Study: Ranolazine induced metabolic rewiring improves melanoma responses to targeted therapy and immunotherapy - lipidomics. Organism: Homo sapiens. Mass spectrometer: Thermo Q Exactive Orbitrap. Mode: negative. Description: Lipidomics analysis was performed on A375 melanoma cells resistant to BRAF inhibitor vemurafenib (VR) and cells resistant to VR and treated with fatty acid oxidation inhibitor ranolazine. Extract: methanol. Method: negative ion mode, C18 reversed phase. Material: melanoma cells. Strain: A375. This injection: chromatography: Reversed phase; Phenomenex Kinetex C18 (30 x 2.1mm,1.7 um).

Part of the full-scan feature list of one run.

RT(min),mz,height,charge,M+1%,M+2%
2.01,427.3068,2.0e4,-,-,-
2.01,517.3021,1.1e4,-,-,-
2.02,200.8584,6.8e4,-,-,-
2.02,483.3330,1.3e4,-,-,-
2.02,467.3379,1.3e4,-,-,-
2.02,139.0390,1.1e4,-,-,-
2.02,237.1495,9.2e3,-,-,-
2.03,271.2281,1.5e5,1,17,-
2.03,337.2059,1.3e5,1,15,-
2.03,333.2286,9.7e4,1,17,-
2.03,141.0545,2.1e4,-,-,-
2.03,251.1487,2.0e4,-,-,-
2.03,172.0971,1.9e4,-,-,-
2.03,510.3201,1.9e4,-,-,-
2.03,158.0813,1.6e4,-,-,-
2.03,182.0816,1.5e4,-,-,-
2.03,156.0657,1.3e4,-,-,-
2.03,238.9687,1.1e4,-,-,-
2.03,200.1732,1.1e5,-,-,-
2.03,597.3055,7.2e4,1,32,-
2.03,564.0969,6.4e4,1,37,37
2.03,221.1544,3.6e4,-,-,-
2.03,450.2629,2.9e4,-,-,-
2.03,238.9127,1.3e4,-,-,-
2.03,143.9904,1.2e4,-,-,-
2.03,367.2490,1.1e4,-,-,-
2.04,552.3311,7.5e4,1,35,-
2.04,267.1240,1.3e4,-,-,-
2.04,499.3279,1.0e4,-,-,-
2.04,515.2864,1.0e4,-,-,-
2.04,329.1244,9.3e3,-,-,-
2.05,250.1449,1.0e5,-,-,-
2.05,267.1601,7.9e3,-,-,-
2.05,307.1951,6.8e4,1,16,-
2.05,477.2703,1.1e4,-,-,-
2.05,182.9496,9.2e3,-,-,-
2.06,602.3468,5.6e4,1,43,-
2.06,578.3468,5.3e4,-,-,-
2.06,409.2361,5.0e4,1,31,23
2.06,404.2736,1.3e4,-,-,-
2.06,788.5462,1.2e4,-,-,-
2.06,405.2134,1.2e4,-,-,-
2.06,501.3071,1.0e4,-,-,-
2.06,529.3024,1.0e4,-,-,-
2.07,381.2319,8.6e4,1,22,-
2.07,388.2532,4.9e4,1,33,-
2.07,365.2695,1.0e4,-,-,-
2.08,424.1778,1.9e4,-,-,-
2.08,408.2520,1.7e4,-,-,-
2.08,613.0326,1.6e4,-,-,-
2.08,421.2040,1.5e4,-,-,-
2.08,305.1609,1.3e4,-,-,-
2.08,144.1101,9.7e3,-,-,-
2.08,509.2889,6.0e4,1,30,-
2.08,425.2582,5.6e4,1,23,-
2.08,525.2819,4.1e4,-,-,-
2.08,469.2835,3.6e4,-,-,-
2.08,321.2201,2.5e4,-,-,-
2.08,415.2706,1.5e4,-,-,-
2.08,626.3471,1.4e4,-,-,-
2.08,209.1179,1.3e4,-,-,-
2.08,316.2130,9.0e3,-,-,-
2.09,191.1283,8.7e4,-,-,-
2.09,207.1234,3.5e4,-,-,-
2.09,513.3093,2.1e4,-,-,-
2.09,203.0920,2.0e4,-,-,-
2.09,141.0545,1.8e4,-,-,-
2.09,449.3124,1.6e4,-,-,-
2.09,170.0815,1.4e4,-,-,-
2.09,275.1142,1.3e4,-,-,-
2.09,449.3273,1.1e4,-,-,-
2.09,156.0657,1.0e4,-,-,-
2.10,633.3080,1.7e4,-,-,-
2.10,615.2973,1.2e4,-,-,-
2.10,1395.7501,3.2e4,3,229,-
2.10,557.3349,2.1e4,-,-,-
2.10,311.1867,9.3e3,-,-,-
2.10,198.9037,9.1e3,-,-,-
2.11,524.2787,1.2e5,-,-,-
2.11,165.0400,1.1e5,-,-,-
2.11,149.0086,8.9e4,-,-,-
2.11,249.1860,3.0e4,-,-,-
2.11,579.3514,1.6e4,-,-,-
2.11,166.0396,1.3e4,-,-,-
2.11,433.2453,1.2e4,-,-,-
2.11,361.2235,9.5e3,-,-,-
2.11,342.2734,9.1e3,-,-,-
2.12,524.3361,8.7e4,1,38,-
2.12,435.2510,4.3e4,-,-,-
2.12,314.2422,1.6e4,-,-,-
2.12,473.2758,1.4e4,-,-,-
2.12,373.2961,1.3e4,-,-,-
2.12,313.2025,1.1e4,-,-,-
2.12,481.3535,9.1e3,-,-,-
2.12,477.2822,8.7e3,-,-,-
2.12,132.9223,8.4e3,-,-,-
2.12,153.1024,1.1e4,-,-,-
2.12,373.0453,1.0e4,-,-,-
2.13,417.2863,3.8e4,-,-,-
2.13,182.8609,1.1e4,-,-,-
